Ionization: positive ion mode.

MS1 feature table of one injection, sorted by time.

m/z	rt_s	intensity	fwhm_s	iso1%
469.898	1015	2.0e1	5	-
636.587	1016	8.0e1	20	-
574.481	1016	4.4e1	5	-
657.548	1016	4.1e1	5	-
625.600	1016	3.6e1	3	-
563.491	1016	3.4e1	7	-
565.504	1016	4.7e1	3	-
579.520	1016	4.3e1	4	-
614.508	1016	3.4e1	6	-
685.580	1016	3.2e1	5	-
273.160	1017	4.7e1	4	-
623.563	1017	4.7e1	5	-
704.634	1017	4.2e1	6	-
546.448	1017	3.7e1	9	-
236.972	1017	1.8e1	4	-
522.472	1017	4.4e1	4	-
496.445	1017	2.6e1	3	-
521.448	1017	2.4e1	3	-
825.626	1017	2.4e1	3	-
639.607	1017	2.0e1	5	-
443.296	1017	1.7e1	4	-
799.621	1018	4.1e1	8	-
709.108	1018	3.3e1	2	-
605.534	1018	4.2e1	3	-
602.519	1019	3.8e1	3	-
594.356	1019	1.5e1	3	-
390.277	1019	3.9e1	4	-
615.500	1019	3.5e1	3	-
209.149	1019	3.4e1	4	-
384.326	1019	2.6e1	5	-
173.132	1019	2.1e1	5	-
392.294	1020	6.5e1	4	-
342.396	1020	5.8e1	3	-
600.491	1020	3.7e1	3	-
248.156	1020	2.8e1	5	-
821.459	1020	2.3e1	5	-
211.165	1020	4.8e1	4	-
341.779	1020	4.7e1	5	-
268.257	1020	4.2e1	4	-
282.268	1020	4.0e1	4	-
212.199	1020	3.7e1	3	-
336.308	1020	3.2e1	4	-
221.174	1020	2.6e1	5	-
584.556	1020	2.4e1	4	-
193.158	1021	5.3e1	5	-
249.167	1021	4.9e1	4	-
198.184	1021	4.1e1	4	-
619.414	1021	3.1e1	3	-
572.453	1021	2.6e1	5	-
487.331	1021	2.1e1	8	-
588.494	1022	4.7e1	4	-
413.247	1022	8.4e1	9	-
566.514	1022	6.3e1	3	-
510.465	1023	4.7e1	5	-
546.459	1023	3.5e1	5	-
533.440	1023	2.8e1	5	-
668.668	1023	2.2e1	4	-
504.402	1023	1.4e1	4	-
605.540	1023	5.7e1	9	-
649.585	1023	5.1e1	4	-
686.593	1023	4.9e1	4	-
684.580	1023	4.2e1	6	-
611.583	1023	3.9e1	5	-
621.390	1023	3.9e1	3	-
547.448	1023	2.7e1	7	-
103.963	1023	2.1e1	5	-
616.521	1024	7.0e1	5	-
524.477	1024	6.9e1	9	-
704.645	1024	5.0e1	6	-
567.525	1024	4.5e1	5	-
657.547	1024	4.1e1	5	-
613.504	1024	4.0e1	5	-
714.615	1024	3.8e1	9	-
482.432	1024	2.6e1	4	-
624.597	1024	8.1e1	7	-
552.509	1024	7.8e1	5	-
568.538	1024	7.5e1	7	-
576.510	1024	7.2e1	3	-
658.561	1024	6.3e1	7	-
526.498	1024	4.8e1	5	-
573.460	1024	3.4e1	3	-
498.465	1024	3.0e1	11	-
538.484	1025	7.2e1	5	-
591.503	1025	6.0e1	7	-
619.541	1025	5.9e1	5	-
628.530	1025	5.8e1	16	-
562.490	1025	5.8e1	5	-
716.629	1025	4.8e1	6	-
671.567	1025	3.6e1	6	-
551.500	1025	3.4e1	5	-
699.593	1025	2.8e1	5	-
304.962	1025	2.6e1	8	-
457.277	1025	1.8e1	5	-
550.487	1025	8.4e1	7	-
607.551	1025	7.4e1	4	-
602.512	1025	6.7e1	6	-
708.655	1025	4.7e1	5	-
368.367	1025	4.3e1	5	-
443.296	1025	4.1e1	5	-
229.131	1025	3.4e1	3	-
